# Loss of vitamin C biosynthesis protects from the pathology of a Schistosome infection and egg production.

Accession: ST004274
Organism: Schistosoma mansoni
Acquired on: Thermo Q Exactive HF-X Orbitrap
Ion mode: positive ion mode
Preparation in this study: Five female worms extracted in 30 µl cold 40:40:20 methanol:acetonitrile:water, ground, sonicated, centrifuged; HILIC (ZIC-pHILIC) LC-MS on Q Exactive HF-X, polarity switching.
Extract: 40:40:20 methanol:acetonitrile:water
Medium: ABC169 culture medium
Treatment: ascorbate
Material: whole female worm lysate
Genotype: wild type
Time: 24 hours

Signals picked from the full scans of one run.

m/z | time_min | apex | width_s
225.418 | 0.14 | 3.8e3 | 15
77.813 | 0.32 | 1.2e3 | 43
77.848 | 0.36 | 9.3e2 | 11
225.415 | 0.39 | 3.8e3 | 16
223.063 | 0.39 | 3.1e3 | 12
77.881 | 0.54 | 1.4e3 | 46
77.824 | 0.70 | 1.5e3 | 58
77.846 | 0.81 | 1.2e3 | 27
139.111 | 1.10 | 1.9e6 | 11
611.182 | 1.10 | 1.9e6 | 5
468.388 | 1.10 | 1.9e6 | 8
213.148 | 1.10 | 1.8e6 | 10
713.420 | 1.10 | 1.8e6 | 8
634.450 | 1.10 | 1.8e6 | 6
99.080 | 1.10 | 1.7e6 | 10
113.096 | 1.10 | 1.7e6 | 3
600.466 | 1.10 | 1.7e6 | 6
332.206 | 1.10 | 1.7e6 | 3
490.264 | 1.10 | 1.7e6 | 5
191.179 | 1.10 | 1.7e6 | 7
197.153 | 1.10 | 1.7e6 | 7
135.116 | 1.10 | 1.7e6 | 6
119.085 | 1.10 | 1.7e6 | 9
115.039 | 1.10 | 1.6e6 | 5
488.247 | 1.10 | 1.6e6 | 5
183.138 | 1.10 | 1.5e6 | 5
168.138 | 1.10 | 1.5e6 | 5
484.383 | 1.10 | 1.4e6 | 5
665.460 | 1.10 | 1.4e6 | 3
546.399 | 1.10 | 1.4e6 | 5
488.357 | 1.10 | 1.4e6 | 6
468.440 | 1.10 | 1.4e6 | 11
722.503 | 1.10 | 1.4e6 | 9
253.179 | 1.10 | 1.3e6 | 5
526.430 | 1.10 | 1.3e6 | 7
267.171 | 1.10 | 1.3e6 | 10
167.143 | 1.10 | 1.2e6 | 8
179.106 | 1.10 | 1.2e6 | 5
223.169 | 1.10 | 1.2e6 | 8
582.471 | 1.10 | 1.2e6 | 5
265.106 | 1.10 | 1.2e6 | 9
165.127 | 1.10 | 1.2e6 | 6
101.059 | 1.10 | 1.2e6 | 9
193.122 | 1.10 | 1.2e6 | 10
570.456 | 1.10 | 1.1e6 | 7
111.044 | 1.10 | 1.1e6 | 6
401.158 | 1.10 | 1.0e6 | 15
502.372 | 1.10 | 1.0e6 | 7
341.149 | 1.10 | 1.0e6 | 12
211.169 | 1.10 | 9.9e5 | 7
295.226 | 1.10 | 9.7e5 | 8
79.052 | 1.10 | 9.2e5 | 10
767.539 | 1.10 | 9.0e5 | 11
165.091 | 1.10 | 8.9e5 | 8
485.321 | 1.10 | 8.8e5 | 8
251.163 | 1.10 | 8.8e5 | 8
207.137 | 1.10 | 8.2e5 | 10
249.112 | 1.10 | 7.9e5 | 6
193.158 | 1.10 | 7.8e5 | 7
420.201 | 1.10 | 6.9e5 | 8
191.106 | 1.10 | 6.7e5 | 6
124.120 | 1.10 | 6.1e5 | 7
225.148 | 1.10 | 6.1e5 | 9
137.059 | 1.10 | 5.3e5 | 8
106.065 | 1.10 | 4.8e5 | 21
308.279 | 1.12 | 1.9e6 | 6
532.384 | 1.12 | 1.7e6 | 7
181.122 | 1.12 | 1.6e6 | 6
590.425 | 1.12 | 1.6e6 | 6
499.373 | 1.12 | 1.6e6 | 5
644.493 | 1.12 | 1.5e6 | 7
882.599 | 1.12 | 1.5e6 | 10
854.567 | 1.12 | 1.5e6 | 10
708.488 | 1.12 | 1.5e6 | 7
678.477 | 1.12 | 1.4e6 | 6
424.362 | 1.12 | 1.3e6 | 6
255.195 | 1.12 | 1.2e6 | 7
328.211 | 1.12 | 1.2e6 | 10
688.519 | 1.12 | 1.1e6 | 7
318.190 | 1.12 | 1.1e6 | 7
755.540 | 1.12 | 1.0e6 | 11
296.294 | 1.12 | 9.2e5 | 12
379.304 | 1.12 | 9.1e5 | 11
274.164 | 1.12 | 8.9e5 | 14
818.567 | 1.12 | 7.1e5 | 8
256.154 | 1.12 | 7.0e5 | 14
888.642 | 1.12 | 6.9e5 | 10
225.418 | 1.14 | 1.7e6 | 15
210.112 | 1.14 | 1.7e6 | 6
367.165 | 1.14 | 1.6e6 | 12
828.550 | 1.14 | 1.4e6 | 8
155.106 | 1.14 | 1.3e6 | 15
258.169 | 1.14 | 1.1e6 | 12
169.122 | 1.14 | 1.1e6 | 15
73.065 | 1.14 | 9.9e5 | 14
380.330 | 1.14 | 9.5e5 | 11
614.481 | 1.14 | 9.4e5 | 10
357.238 | 1.14 | 7.4e5 | 7
344.206 | 1.14 | 7.2e5 | 6
540.446 | 1.14 | 6.6e5 | 10
